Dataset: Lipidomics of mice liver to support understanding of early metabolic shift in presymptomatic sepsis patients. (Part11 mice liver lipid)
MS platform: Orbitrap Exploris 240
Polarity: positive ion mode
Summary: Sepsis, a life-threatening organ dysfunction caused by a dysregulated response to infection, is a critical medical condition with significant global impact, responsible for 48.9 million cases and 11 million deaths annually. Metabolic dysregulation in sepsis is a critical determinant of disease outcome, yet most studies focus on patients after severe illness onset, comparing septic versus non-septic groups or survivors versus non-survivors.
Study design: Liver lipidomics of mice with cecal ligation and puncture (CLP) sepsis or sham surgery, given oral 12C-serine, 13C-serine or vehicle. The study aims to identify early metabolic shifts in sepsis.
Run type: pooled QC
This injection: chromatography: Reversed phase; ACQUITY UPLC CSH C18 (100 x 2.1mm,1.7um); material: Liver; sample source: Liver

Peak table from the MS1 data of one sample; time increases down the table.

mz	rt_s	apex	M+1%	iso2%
750.558	823	4.9e5	-	-
1289.269	823	4.4e5	66	-
810.602	823	3.8e5	-	-
1353.409	823	2.9e5	-	-
1324.172	824	2.3e6	107	-
950.325	824	2.1e6	82	-
1338.189	824	1.5e6	131	-
964.337	824	9.5e5	75	-
1317.073	824	6.3e5	93	103
224.128	824	4.7e5	-	-
341.305	824	4.1e5	-	-
1078.301	824	3.2e5	-	-
625.237	824	2.9e5	-	-
663.454	825	3.2e6	-	-
708.512	825	2.1e6	54	16
1285.273	825	1.6e6	-	-
693.568	825	9.7e5	42	-
978.353	825	9.2e5	85	-
1206.295	825	7.0e5	112	-
688.586	825	6.8e5	-	-
1264.343	825	4.8e5	-	-
1266.341	825	4.3e5	63	-
1474.185	825	3.4e5	-	-
892.297	825	2.9e5	-	-
848.516	825	2.8e5	-	-
929.223	825	3.0e6	-	-
908.278	825	2.1e6	84	73
1208.282	825	1.5e6	101	82
680.619	825	1.2e6	44	-
1264.063	825	1.1e6	83	-
866.662	825	5.0e5	-	-
1213.270	825	3.1e5	-	-
1400.302	825	3.0e5	-	-
889.233	826	3.6e6	-	-
890.233	826	3.4e6	89	53
931.221	826	3.0e6	60	33
930.218	826	2.9e6	-	-
945.199	826	2.7e6	82	72
1446.158	826	2.0e6	133	-
666.603	826	1.6e6	38	-
817.193	826	1.1e6	81	54
339.289	826	9.8e5	-	-
603.535	826	9.7e5	44	-
950.283	826	6.7e5	-	-
621.545	826	6.5e5	46	-
1001.288	826	5.6e5	54	-
688.612	826	5.1e5	-	-
1044.223	826	4.8e5	-	-
1158.183	826	4.7e5	-	-
711.515	826	4.2e5	-	-
848.272	826	4.0e5	-	-
526.431	826	3.4e5	-	-
694.633	826	3.2e5	-	-
728.500	826	3.1e5	-	-
1243.176	827	1.9e6	-	-
1024.218	827	1.0e6	90	55
1023.218	827	9.4e5	-	-
951.282	827	7.6e5	-	-
1461.212	827	4.2e5	101	82
570.458	827	3.4e5	-	-
1475.189	827	2.9e5	118	-
1115.323	827	8.3e5	-	-
1086.282	827	5.9e5	-	-
907.245	827	4.5e5	-	-
610.184	827	3.8e5	-	-
1088.283	828	7.3e5	57	-
1087.284	828	6.6e5	-	-
1224.326	828	6.6e5	89	-
1222.330	828	5.8e5	-	-
1101.302	828	5.3e5	-	-
642.580	828	4.1e6	48	16
594.582	828	3.2e6	46	-
616.564	828	2.2e6	40	-
602.587	828	1.9e6	48	-
693.687	828	1.6e6	49	-
576.572	828	1.3e6	41	-
667.671	828	7.3e5	60	-
774.602	828	5.8e5	54	-
658.553	828	5.0e5	-	-
1345.242	829	7.8e5	97	-
1370.362	829	6.2e5	-	-
1426.227	829	5.0e5	-	-
868.680	829	5.0e5	-	-
1348.236	829	4.2e5	-	-
1358.305	829	2.8e5	-	-
1109.399	830	2.5e6	87	62
1218.256	830	2.3e6	118	-
1108.398	830	2.2e6	-	-
815.700	830	2.0e6	62	19
1142.219	830	1.9e6	107	-
832.663	830	1.8e6	50	-
1370.164	830	1.1e6	120	-
1427.226	830	7.6e5	126	-
842.663	830	7.5e5	61	-
1197.138	830	7.3e5	90	-
1084.183	830	4.9e5	90	-
696.240	830	4.4e5	-	-
1095.216	830	4.2e5	-	-
1114.187	830	4.2e5	96	-
697.240	830	3.6e5	-	-
628.194	830	3.6e5	-	-
1083.186	830	3.5e5	-	-
1185.164	830	3.1e5	-	-
1460.211	830	3.0e5	-	-
1278.223	830	4.3e6	114	-
810.682	830	2.4e6	52	15
1257.106	830	2.0e6	115	-
1104.317	830	1.7e6	72	-
1159.363	830	1.6e6	99	54
1244.136	830	1.3e6	81	42
1203.227	830	1.2e6	-	-
1040.251	830	1.1e6	104	57
1117.334	830	1.1e6	-	-
1039.249	830	1.0e6	-	-
1262.189	830	9.2e5	-	-
1199.137	830	8.4e5	87	-
949.200	830	7.0e5	78	97
1202.227	830	6.9e5	-	-
1043.225	830	5.6e5	-	-
1097.216	830	4.4e5	-	-
706.497	830	3.4e5	-	-
1174.284	830	3.4e5	-	-
1163.360	830	3.4e5	-	-
784.666	831	1.8e6	49	-
806.648	831	1.6e6	57	-
1263.193	831	1.5e6	-	-
1158.362	831	1.3e6	-	-
789.684	831	8.3e5	56	-
1325.319	831	7.9e5	79	50
692.619	831	5.6e5	-	-
1193.237	831	4.2e5	-	-
950.802	831	3.8e5	-	-
1192.237	831	3.4e5	-	-
1312.297	831	3.3e5	88	-
549.507	831	3.2e5	-	-
669.543	832	3.1e6	46	14
1444.381	832	2.9e6	131	-
1269.261	832	2.6e6	72	44
1286.271	832	1.7e6	-	-
685.517	832	1.4e6	52	-
1115.360	832	9.5e5	-	-
1322.326	832	6.6e5	-	-
1273.248	832	3.2e5	-	-
304.300	832	3.2e5	-	-
1082.254	832	4.4e6	105	108
1055.223	832	2.4e6	75	47
1054.221	832	2.1e6	-	-
1068.240	832	1.3e6	107	96
1053.210	832	1.0e6	-	-
1288.270	832	7.9e5	-	-
389.397	832	6.2e5	-	-
228.105	832	3.3e5	-	-
1045.331	832	2.9e5	-	-
698.255	833	3.3e6	68	51
719.702	833	2.2e6	62	-
628.603	833	2.1e6	56	-
685.436	833	9.8e5	-	-
684.570	833	8.2e5	-	-
300.145	833	5.7e5	-	-
1283.303	833	3.9e5	-	-
468.390	833	2.9e5	-	-
1102.317	834	3.0e6	-	-
620.598	834	2.9e6	46	-
1104.318	834	2.3e6	-	-
642.581	834	2.1e6	-	-
1341.337	834	1.1e6	-	-
1310.197	835	3.0e6	102	104
1246.359	835	2.5e6	-	-
1205.326	835	2.3e6	112	-
355.070	836	4.2e6	29	-
299.062	836	4.2e6	17	-
1221.109	836	3.9e6	98	-
203.086	836	3.8e6	-	-
1172.306	836	3.4e6	-	-
1185.311	836	3.4e6	-	-
1088.324	836	2.9e6	-	-
285.010	836	2.8e6	-	-
1087.322	836	2.1e6	-	-
227.451	836	1.9e6	-	-
1140.207	836	1.9e6	-	-
429.089	836	1.7e6	-	-
305.342	836	1.6e6	-	-
371.102	836	1.6e6	-	-
305.591	836	1.5e6	-	-
305.841	836	1.5e6	-	-
305.831	836	1.2e6	-	-
764.574	836	1.1e6	-	-
1173.307	836	4.0e6	111	71
1221.584	836	3.2e6	-	-
268.978	836	2.9e6	-	-
1230.334	836	2.3e6	-	-
1141.207	836	2.2e6	-	-
1366.261	836	1.9e6	112	-
1086.322	836	1.8e6	-	-
225.043	836	1.8e6	-	-
1372.361	836	1.7e6	94	68
1284.275	836	1.6e6	-	-
1234.357	836	1.4e6	85	100
1139.203	836	1.2e6	-	-
305.331	836	1.2e6	-	-
305.091	836	1.1e6	-	-
445.120	836	1.1e6	-	-
1382.290	837	4.3e6	-	-
1444.256	837	4.1e6	-	-
1386.288	837	3.4e6	-	-
1162.283	837	2.3e6	103	93
308.025	837	1.4e6	-	-
344.977	837	1.2e6	-	-
1388.288	837	1.1e6	-	-
1331.225	838	4.2e6	-	-
963.251	838	2.8e6	44	83
1446.257	838	2.6e6	63	-
1298.234	838	1.8e6	-	-
936.306	838	1.7e6	-	-
1067.349	838	1.1e6	-	-
1083.381	838	3.7e6	76	52
1082.377	838	3.1e6	-	-
1042.190	838	2.2e6	-	-
982.294	838	2.1e6	-	-
1041.220	838	1.9e6	-	-
938.305	838	1.8e6	-	-
1280.227	838	1.4e6	105	-
1114.343	839	4.4e6	-	-
1443.257	839	4.0e6	-	-
1112.338	839	3.9e6	95	-
1323.324	839	2.8e6	84	71
983.295	839	2.2e6	73	-
998.288	839	1.9e6	94	98
1392.191	839	1.4e6	-	-
1264.205	839	1.4e6	95	-
1252.224	839	1.0e6	-	-
1341.336	839	7.2e5	-	-
482.405	839	5.3e5	-	-
1322.322	840	2.0e6	-	-
1415.227	840	8.3e5	-	-
723.532	840	8.0e5	-	-
1282.310	840	7.8e5	-	-
1431.238	840	5.0e5	-	-
1073.307	840	1.4e6	-	-
744.242	840	1.1e6	44	37
1310.298	840	7.4e5	-	-
1158.364	840	6.3e5	96	99
624.236	840	4.7e5	59	-
967.317	841	1.1e6	81	-
966.317	841	1.0e6	-	-
1185.161	841	5.5e5	41	-
565.567	841	4.2e5	-	-
228.105	841	3.7e5	-	-
1344.335	841	3.6e5	-	-
1218.256	842	4.5e6	117	-
1081.238	842	3.2e6	63	30
1102.318	842	2.8e6	91	85
1134.347	842	2.6e6	59	22
1080.238	842	2.5e6	-	-
1117.338	842	2.2e6	75	69
1096.217	842	2.2e6	93	58
1079.238	842	2.0e6	-	-
1202.225	842	1.6e6	109	-
1197.140	842	1.4e6	111	-
666.687	842	7.7e5	-	-
949.199	842	7.7e5	86	90
1177.384	842	6.8e5	-	-
1264.367	842	6.4e5	-	-
622.613	842	5.4e5	-	-
1069.131	842	4.2e5	86	83
665.460	842	3.8e5	-	-
1217.237	842	3.4e5	-	-
985.239	842	3.2e5	-	-
644.595	842	2.9e5	-	-
1446.161	842	2.9e5	124	-
1095.217	842	1.7e6	-	-
1159.184	842	1.2e6	94	98
1371.365	842	8.9e5	-	-
1039.250	842	7.3e5	92	-
1101.303	842	4.7e5	-	-
1345.240	842	3.9e5	-	-
701.524	842	3.8e5	-	-
1402.245	842	3.5e5	-	-
549.507	842	3.1e5	-	-
682.486	842	3.0e5	-	-
258.098	842	2.9e5	-	-
593.598	843	9.1e5	40	-
1042.257	843	4.2e5	-	-
1262.371	843	4.0e5	-	-
652.588	843	3.6e5	-	-
966.226	843	2.2e6	86	98
708.512	843	1.5e6	-	-
1190.379	843	4.7e5	-	-
1023.289	843	4.1e5	-	-
1123.195	843	3.6e5	-	-
1132.276	843	3.0e5	-	-
1479.242	844	1.0e6	84	47
1022.289	844	3.8e5	-	-
965.251	844	3.1e5	-	-
269.226	845	1.4e6	24	-
1002.287	845	3.8e5	-	-
616.603	845	9.1e5	46	-
707.702	845	7.3e5	57	-
1158.288	846	3.2e6	105	-
634.613	846	2.8e6	43	-
656.595	846	2.3e6	48	-
1137.172	846	1.4e6	80	58
722.528	846	1.3e6	-	-
1143.268	846	1.2e6	-	-
1419.281	846	8.6e5	-	-
1283.363	846	8.2e5	-	-
1142.194	846	7.5e5	41	-
1101.217	846	6.0e5	73	49
1297.350	846	5.7e5	108	82
1124.196	846	4.7e5	69	-
220.935	846	3.5e5	-	-
610.184	846	3.5e5	-	-
648.629	846	3.3e5	-	-
1191.312	847	2.4e6	108	68
1190.309	847	2.0e6	-	-
1262.356	847	1.5e6	111	109
1141.213	847	1.3e6	-	-
1250.226	847	1.2e6	122	-
608.598	847	1.2e6	40	-
1140.215	847	1.1e6	-	-
709.515	847	9.2e5	-	-
1142.261	847	7.6e5	-	-
1156.183	847	7.4e5	115	75
1100.216	847	4.8e5	-	-
1228.222	847	4.6e5	97	-
1421.273	847	3.9e5	-	-
556.442	847	3.2e5	-	-
1332.225	847	2.1e6	-	-
1024.340	847	1.3e6	92	97
1354.253	847	1.3e6	107	-
630.580	847	1.0e6	-	-
1052.372	847	9.8e5	84	87
1213.253	847	5.1e5	-	-
798.682	847	4.3e5	-	-
984.247	847	4.2e5	-	-
1039.355	847	4.2e5	-	-
590.587	847	3.9e5	-	-
438.379	847	3.5e5	-	-
1347.154	847	3.2e5	127	-
1334.214	848	5.4e5	-	-
1351.155	848	3.3e5	-	-
1203.227	849	1.7e6	-	-
1182.416	849	1.5e6	105	102
1477.244	849	1.2e6	-	-
1294.289	849	7.4e5	-	-
983.296	849	6.7e5	99	-
1151.317	849	6.5e5	-	-
1146.333	849	6.4e5	-	-
680.582	849	3.6e5	-	-
1217.236	849	3.6e5	-	-
1070.132	849	3.0e5	-	-
1225.301	849	4.6e6	113	85
1224.303	849	3.6e6	-	-
1206.228	849	3.5e6	-	-
770.258	849	1.0e6	70	-
1233.374	849	9.3e5	85	-
1161.184	849	8.1e5	-	-
548.504	849	7.1e5	-	-
1309.297	849	6.1e5	-	-
1273.257	849	5.8e5	-	-
1312.299	849	4.5e5	-	-
888.304	850	1.8e6	79	69
685.436	850	1.2e6	-	-
1254.331	850	7.2e5	-	-
1445.381	851	9.9e5	98	87
1335.392	851	2.7e6	-	-
758.258	851	2.4e6	-	-
759.260	851	2.0e6	54	-
1178.292	851	8.9e5	-	-
1321.380	852	4.4e6	-	-
1259.331	852	3.5e6	113	109
203.086	852	3.0e6	-	-
1281.367	852	3.0e6	-	-
1320.379	852	2.5e6	-	-
299.062	852	2.1e6	-	-
285.010	852	1.7e6	-	-
323.847	852	1.3e6	-	-
1265.330	852	1.3e6	103	-
324.097	852	1.3e6	-	-
1310.382	852	1.2e6	-	-
1308.382	852	1.2e6	-	-
445.120	852	1.1e6	-	-
227.449	852	1.1e6	-	-
429.089	852	1.1e6	-	-
324.346	852	1.0e6	-	-
1268.345	852	9.6e5	-	-
324.336	852	7.9e5	-	-
1295.105	853	2.2e6	106	-
355.070	853	2.1e6	39	-
837.681	853	1.9e6	42	-
268.978	853	1.9e6	-	-
1279.342	853	1.6e6	-	-
324.085	853	1.1e6	-	-
323.597	853	1.1e6	-	-
1235.375	853	1.1e6	-	-
371.101	853	8.0e5	-	-
684.202	853	6.7e5	-	-
359.029	853	3.0e6	-	-
1148.320	853	1.3e6	-	-
1151.309	853	9.6e5	-	-
